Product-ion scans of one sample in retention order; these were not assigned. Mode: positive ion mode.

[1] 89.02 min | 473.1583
|m/e|Relative intensity|
|---:|---:|
|103.075|14|
|109.101|5|
|116.968|38|
|123.041|11|
|123.081|5|
|134.978|4|
|181.083|11|
|193.083|5|
|195.036|100|
|195.100|7|
|197.078|5|
|209.079|8|
|237.083|17|
|255.120|8|
|267.120|10|
|281.137|5|
|296.942|8|
|305.094|6|
|313.164|4|
|341.156|4|
|361.158|16|
|417.219|8|

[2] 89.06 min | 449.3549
|m/e|Relative intensity|
|---:|---:|
|95.086|3|
|97.129|3|
|100.124|2|
|108.863|2|
|109.102|5|
|111.116|3|
|123.117|5|
|149.023|7|
|150.027|5|
|186.185|2|
|189.162|2|
|198.761|2|
|201.024|2|
|209.190|2|
|255.249|2|
|375.226|3|
|389.228|2|
|389.260|2|
|431.312|3|
|431.355|4|
|449.358|100|

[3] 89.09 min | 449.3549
|m/e|Relative intensity|
|---:|---:|
|86.087|10|
|99.091|21|
|141.115|93|
|142.102|67|
|143.157|17|
|289.191|34|
|290.186|88|
|291.151|100|
|307.349|12|
|308.185|29|
|309.281|28|
|319.315|6|
|347.362|8|
|349.282|7|
|361.432|12|
|375.310|6|
|389.281|30|
|391.375|13|
|413.486|6|
|431.350|83|
|432.363|13|
|433.213|9|

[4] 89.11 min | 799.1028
|m/e|Relative intensity|
|---:|---:|
|184.049|32|
|393.194|13|
|410.987|17|
|429.144|14|
|479.370|11|
|539.442|11|
|604.948|20|
|658.489|11|
|667.681|14|
|710.775|16|
|711.523|17|
|725.561|18|
|737.865|12|
|738.779|17|
|739.732|100|
|740.638|41|
|741.572|20|
|755.671|30|
|756.528|20|
|763.631|11|
|780.840|61|
|781.786|97|

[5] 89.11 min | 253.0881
|m/e|Relative intensity|
|---:|---:|
|95.086|3|
|100.112|7|
|108.927|72|
|109.101|4|
|116.968|7|
|121.101|3|
|123.080|3|
|123.117|2|
|126.937|15|
|132.963|23|
|149.133|3|
|150.973|5|
|168.984|100|
|177.128|3|
|179.068|5|
|193.131|2|
|195.036|7|
|195.100|5|
|211.031|22|
|211.153|4|
|217.159|3|
|235.166|4|

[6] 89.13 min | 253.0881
|m/e|Relative intensity|
|---:|---:|
|109.095|2|
|113.138|2|
|123.156|4|
|125.165|2|
|137.129|2|
|141.044|4|
|149.197|2|
|153.110|2|
|165.099|2|
|169.078|6|
|179.128|5|
|181.162|2|
|193.000|13|
|195.028|14|
|195.893|2|
|197.117|5|
|207.233|7|
|209.112|2|
|211.009|100|
|217.220|8|
|225.117|4|
|235.134|47|

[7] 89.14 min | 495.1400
|m/e|Relative intensity|
|---:|---:|
|217.018|1|
|259.065|100|
|383.141|5|
|439.203|16|

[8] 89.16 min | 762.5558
|m/e|Relative intensity|
|---:|---:|
|100.112|77|
|125.000|5|
|184.073|100|
|185.077|4|
|186.078|1|
|439.204|3|
|495.266|20|
|551.328|10|
|607.394|2|

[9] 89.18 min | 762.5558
|m/e|Relative intensity|
|---:|---:|
|183.972|26|
|281.091|2|
|282.057|1|
|283.030|1|
|476.540|1|
|505.186|2|
|574.610|2|
|577.607|3|
|607.417|11|
|632.431|1|
|645.633|1|
|663.446|100|
|664.301|3|
|674.613|2|
|702.007|2|
|702.756|1|
|703.764|1|
|716.695|1|
|727.581|1|
|743.900|3|
|744.689|8|
|745.700|5|

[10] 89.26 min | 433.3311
|m/e|Relative intensity|
|---:|---:|
|98.984|100|
|100.989|1|
|123.042|1|
|123.117|1|
|149.023|40|
|172.977|1|
|208.953|14|
|210.950|17|
|211.095|1|
|212.946|1|
|239.002|2|
|320.917|3|
|322.913|1|
|415.336|1|

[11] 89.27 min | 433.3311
|m/e|Relative intensity|
|---:|---:|
|85.102|30|
|99.048|15|
|126.997|53|
|141.043|65|
|148.939|17|
|208.882|5|
|210.992|5|
|239.058|4|
|275.095|96|
|289.045|100|
|293.173|31|
|307.114|24|
|318.928|7|
|320.857|59|
|321.901|3|
|322.846|43|
|345.206|4|
|373.238|5|
|375.251|6|
|414.441|3|
|415.319|25|
|416.224|6|

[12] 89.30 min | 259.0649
|m/e|Relative intensity|
|---:|---:|
|110.963|6|
|123.154|9|
|125.121|8|
|129.152|9|
|137.053|4|
|143.166|6|
|156.949|47|
|171.108|8|
|175.140|11|
|185.137|25|
|186.197|4|
|195.090|5|
|199.190|31|
|203.119|21|
|213.198|8|
|215.199|5|
|217.104|82|
|218.066|7|
|223.109|9|
|231.134|7|
|241.208|100|
|242.229|36|

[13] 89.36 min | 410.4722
|m/e|Relative intensity|
|---:|---:|
|100.114|1|
|123.038|1|
|216.922|11|
|267.136|1|
|323.218|1|
|336.203|1|
|350.214|2|
|351.224|1|
|352.264|1|
|353.202|1|
|368.296|1|
|369.180|1|
|374.446|1|
|375.259|1|
|392.285|7|
|393.251|5|
|410.470|100|

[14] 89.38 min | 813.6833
|m/e|Relative intensity|
|---:|---:|
|183.945|100|
|184.878|5|
|619.323|2|
|627.609|3|
|628.554|17|
|631.185|3|
|651.627|2|
|667.489|2|
|673.390|5|
|674.417|2|
|681.429|2|
|697.524|2|
|725.661|5|
|726.546|3|
|728.579|3|
|753.603|9|
|754.681|8|
|755.574|7|
|756.603|4|
|771.639|4|
|795.653|55|
|796.724|6|

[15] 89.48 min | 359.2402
|m/e|Relative intensity|
|---:|---:|
|123.121|11|
|137.059|17|
|165.132|11|
|197.129|25|
|211.132|20|
|226.954|12|
|230.862|9|
|237.039|14|
|267.131|21|
|271.158|34|
|285.195|22|
|289.334|10|
|295.328|10|
|299.022|49|
|301.122|19|
|313.306|10|
|314.229|11|
|315.220|9|
|317.130|17|
|323.307|13|
|341.160|100|
|342.217|84|

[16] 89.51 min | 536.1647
|m/e|Relative intensity|
|---:|---:|
|100.112|5|
|147.066|7|
|149.045|76|
|167.055|16|
|221.084|15|
|223.063|9|
|225.043|8|
|239.095|6|
|255.119|2|
|281.051|84|
|283.030|3|
|299.062|100|
|302.910|2|
|326.966|9|
|341.018|10|
|344.976|37|
|355.070|4|
|358.843|3|
|359.029|15|
|415.037|21|
|417.857|10|
|476.869|2|

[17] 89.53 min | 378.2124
|m/e|Relative intensity|
|---:|---:|
|97.065|51|
|101.060|62|
|109.101|85|
|115.076|55|
|121.102|59|
|123.081|83|
|134.098|38|
|141.090|46|
|142.100|45|
|164.105|53|
|184.238|39|
|189.927|34|
|222.149|54|
|248.895|42|
|321.275|44|
|324.169|43|
|360.255|100|
|360.287|71|
|362.019|76|

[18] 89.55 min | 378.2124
|m/e|Relative intensity|
|---:|---:|
|97.128|10|
|99.116|14|
|101.026|13|
|111.093|6|
|113.051|15|
|115.059|13|
|123.053|13|
|235.177|8|
|246.206|6|
|248.193|11|
|315.286|6|
|318.177|23|
|319.182|15|
|320.192|15|
|321.289|8|
|336.202|6|
|342.308|8|
|343.217|11|
|359.354|18|
|360.242|100|
|361.264|47|
|362.049|7|

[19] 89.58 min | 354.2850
|m/e|Relative intensity|
|---:|---:|
|103.068|100|
|175.019|72|
|335.274|1|
|336.378|7|
|337.182|29|

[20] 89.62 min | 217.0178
|m/e|Relative intensity|
|---:|---:|
|103.036|7|
|111.047|6|
|115.083|12|
|129.046|6|
|133.128|15|
|135.109|6|
|155.051|58|
|157.112|93|
|158.041|49|
|159.175|7|
|173.076|41|
|173.957|6|
|175.152|38|
|175.993|42|
|180.899|5|
|183.121|17|
|185.060|14|
|188.123|7|
|189.150|21|
|198.237|7|
|199.098|100|
|200.180|16|

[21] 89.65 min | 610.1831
|m/e|Relative intensity|
|---:|---:|
|100.112|7|
|123.042|3|
|147.066|5|
|149.045|47|
|167.055|9|
|221.084|58|
|225.043|7|
|239.095|25|
|255.233|5|
|266.999|18|
|268.978|6|
|281.051|36|
|283.263|28|
|285.010|100|
|299.062|43|
|311.293|5|
|326.965|6|
|344.976|17|
|355.070|97|
|400.984|28|
|415.036|7|
|418.996|16|

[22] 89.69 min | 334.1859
|m/e|Relative intensity|
|---:|---:|
|97.078|41|
|99.101|14|
|101.065|50|
|108.995|20|
|111.064|21|
|113.001|26|
|115.070|39|
|123.038|21|
|141.081|16|
|149.050|23|
|155.054|17|
|157.089|20|
|167.075|17|
|168.987|21|
|171.012|42|
|204.067|17|
|243.128|15|
|274.130|27|
|298.111|11|
|299.184|23|
|316.295|96|
|317.142|100|

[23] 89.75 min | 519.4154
|m/e|Relative intensity|
|---:|---:|
|255.126|10|
|313.148|9|
|325.189|8|
|327.283|8|
|371.247|6|
|387.220|11|
|403.233|9|
|420.382|7|
|431.317|11|
|445.286|21|
|457.364|11|
|459.401|30|
|460.354|8|
|461.304|21|
|473.474|7|
|475.415|8|
|477.296|7|
|483.520|6|
|500.538|12|
|501.414|100|
|502.366|20|
|503.234|8|

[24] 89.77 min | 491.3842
|m/e|Relative intensity|
|---:|---:|
|255.150|8|
|277.200|5|
|343.232|5|
|377.289|5|
|391.400|7|
|392.309|9|
|403.278|22|
|417.317|12|
|419.361|5|
|429.442|7|
|431.391|34|
|432.222|6|
|433.286|22|
|435.268|19|
|445.540|10|
|447.419|4|
|449.477|5|
|455.268|11|
|472.697|7|
|473.383|100|
|474.364|22|
|482.739|17|

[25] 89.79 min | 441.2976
|m/e|Relative intensity|
|---:|---:|
|221.110|3|
|237.163|4|
|251.126|5|
|253.166|5|
|255.175|4|
|269.206|8|
|283.171|8|
|295.195|3|
|309.145|10|
|311.099|8|
|315.152|9|
|341.184|4|
|353.201|7|
|367.179|7|
|381.180|11|
|383.246|7|
|395.416|5|
|405.353|3|
|422.447|5|
|423.295|25|
|424.256|9|
|441.304|100|

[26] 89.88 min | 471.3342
|m/e|Relative intensity|
|---:|---:|
|209.077|11|
|223.114|11|
|237.140|17|
|251.157|14|
|267.246|16|
|271.200|38|
|281.340|17|
|295.200|14|
|297.179|15|
|325.200|11|
|330.178|11|
|331.194|12|
|339.200|21|
|341.153|18|
|383.180|32|
|386.131|13|
|397.249|31|
|411.325|37|
|413.233|37|
|427.310|12|
|453.387|100|
|454.370|30|

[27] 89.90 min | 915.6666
|m/e|Relative intensity|
|---:|---:|
|455.227|1|
|469.317|100|
|470.275|3|
|483.458|2|
|671.400|1|
|673.235|1|
|753.692|1|
|754.738|1|
|769.682|1|
|811.756|1|
|830.742|2|
|855.679|7|
|857.131|4|
|879.857|3|
|882.060|1|
|896.915|5|
|897.841|9|
|898.747|2|
|905.966|1|

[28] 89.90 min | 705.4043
|m/e|Relative intensity|
|---:|---:|
|123.042|9|
|181.084|7|
|184.073|45|
|185.078|4|
|189.119|2|
|189.147|3|
|195.099|7|
|197.078|5|
|259.065|100|
|270.768|3|
|327.171|3|
|453.218|7|
|469.329|25|
|484.952|3|
|579.363|10|
|630.596|4|
|705.395|6|

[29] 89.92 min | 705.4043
|m/e|Relative intensity|
|---:|---:|
|183.983|4|
|259.012|63|
|385.212|3|
|441.349|2|
|469.311|100|
|501.342|4|
|515.362|2|
|517.432|3|
|557.497|2|
|559.524|3|
|573.471|4|
|575.367|4|
|579.467|10|
|617.534|3|
|631.460|4|
|643.589|2|
|645.485|11|
|647.570|4|
|669.456|3|
|686.866|5|
|687.621|19|
|688.678|3|

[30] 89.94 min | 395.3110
|m/e|Relative intensity|
|---:|---:|
|95.102|6|
|111.147|8|
|123.061|8|
|137.002|7|
|151.104|16|
|165.137|6|
|191.118|7|
|193.249|8|
|223.132|6|
|237.199|7|
|251.064|6|
|281.182|6|
|307.169|13|
|321.320|7|
|333.357|7|
|335.235|32|
|337.290|12|
|351.260|7|
|353.038|7|
|359.374|20|
|377.296|100|
|378.257|16|

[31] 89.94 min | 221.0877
|m/e|Relative intensity|
|---:|---:|
|90.952|2|
|102.952|4|
|104.968|8|
|116.968|7|
|118.984|79|
|132.999|5|
|136.994|2|
|160.927|2|
|161.031|52|
|179.041|17|
|179.105|1|
|221.088|100|

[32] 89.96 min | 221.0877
|m/e|Relative intensity|
|---:|---:|
|107.125|3|
|109.140|5|
|113.101|5|
|119.021|5|
|121.136|7|
|123.062|10|
|124.986|4|
|131.083|4|
|133.136|6|
|137.159|3|
|147.165|8|
|151.090|15|
|159.138|3|
|161.103|45|
|163.058|36|
|165.002|12|
|175.191|14|
|177.071|11|
|179.105|29|
|193.184|28|
|203.109|100|
|203.980|13|

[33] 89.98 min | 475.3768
|m/e|Relative intensity|
|---:|---:|
|123.047|7|
|141.168|12|
|169.091|7|
|237.106|8|
|238.165|7|
|239.171|10|
|269.172|9|
|289.223|23|
|303.145|18|
|307.282|9|
|313.310|8|
|317.206|13|
|321.177|7|
|335.315|13|
|363.185|10|
|387.244|19|
|401.142|10|
|415.289|16|
|417.317|12|
|419.253|100|
|457.377|56|
|458.303|17|

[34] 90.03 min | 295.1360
|m/e|Relative intensity|
|---:|---:|
|123.016|7|
|137.175|5|
|149.047|8|
|159.073|5|
|165.130|4|
|177.161|5|
|179.131|4|
|183.150|4|
|193.140|4|
|207.055|8|
|219.257|4|
|221.156|4|
|235.156|17|
|236.194|4|
|237.045|100|
|237.937|6|
|239.061|5|
|249.190|7|
|253.098|8|
|259.185|11|
|267.200|6|
|277.161|81|

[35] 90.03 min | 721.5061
|m/e|Relative intensity|
|---:|---:|
|96.105|4|
|100.112|5|
|109.951|4|
|123.042|8|
|124.844|4|
|181.083|8|
|184.073|100|
|185.077|17|
|200.908|4|
|211.096|5|
|220.829|4|
|417.275|4|
|524.487|4|
|551.441|5|
|586.603|4|
|622.568|5|
|704.650|5|

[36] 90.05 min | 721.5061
|m/e|Relative intensity|
|---:|---:|
|184.059|19|
|239.295|12|
|461.415|11|
|477.459|15|
|533.648|21|
|547.562|20|
|559.437|20|
|589.530|17|
|591.502|26|
|597.611|14|
|622.359|16|
|633.558|25|
|645.316|12|
|647.545|28|
|661.469|93|
|663.383|27|
|664.478|13|
|676.947|12|
|685.784|14|
|702.683|15|
|703.585|100|
|704.558|26|

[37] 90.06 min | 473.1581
|m/e|Relative intensity|
|---:|---:|
|103.075|10|
|109.101|3|
|116.968|40|
|123.042|8|
|134.978|4|
|181.083|8|
|193.082|3|
|195.036|100|
|197.079|3|
|209.080|6|
|237.083|12|
|251.124|3|
|255.120|8|
|267.121|7|
|296.941|7|
|305.091|6|
|313.162|4|
|325.162|4|
|341.155|3|
|361.157|11|
|399.202|3|
|417.217|6|

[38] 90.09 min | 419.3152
|m/e|Relative intensity|
|---:|---:|
|113.036|5|
|123.165|3|
|127.061|56|
|141.182|6|
|148.952|11|
|195.080|2|
|261.237|6|
|275.072|100|
|279.185|3|
|289.081|6|
|293.149|26|
|331.285|5|
|345.159|4|
|357.316|2|
|359.171|7|
|361.184|5|
|363.243|6|
|373.337|2|
|377.045|7|
|383.413|2|
|401.336|18|
|402.373|6|

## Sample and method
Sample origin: Mus musculus
Mass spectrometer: LTQ Orbitrap Velos Pro
Study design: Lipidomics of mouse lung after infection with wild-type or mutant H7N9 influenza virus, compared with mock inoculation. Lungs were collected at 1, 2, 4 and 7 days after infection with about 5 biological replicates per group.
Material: lung
Time: 2 days
Method: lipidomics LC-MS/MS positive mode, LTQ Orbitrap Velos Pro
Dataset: Mouse lung lipidomics response to a wild type infectious clone of H7N9 Influenza virus and mutants
Keywords: omics, lipidomics, H7N9
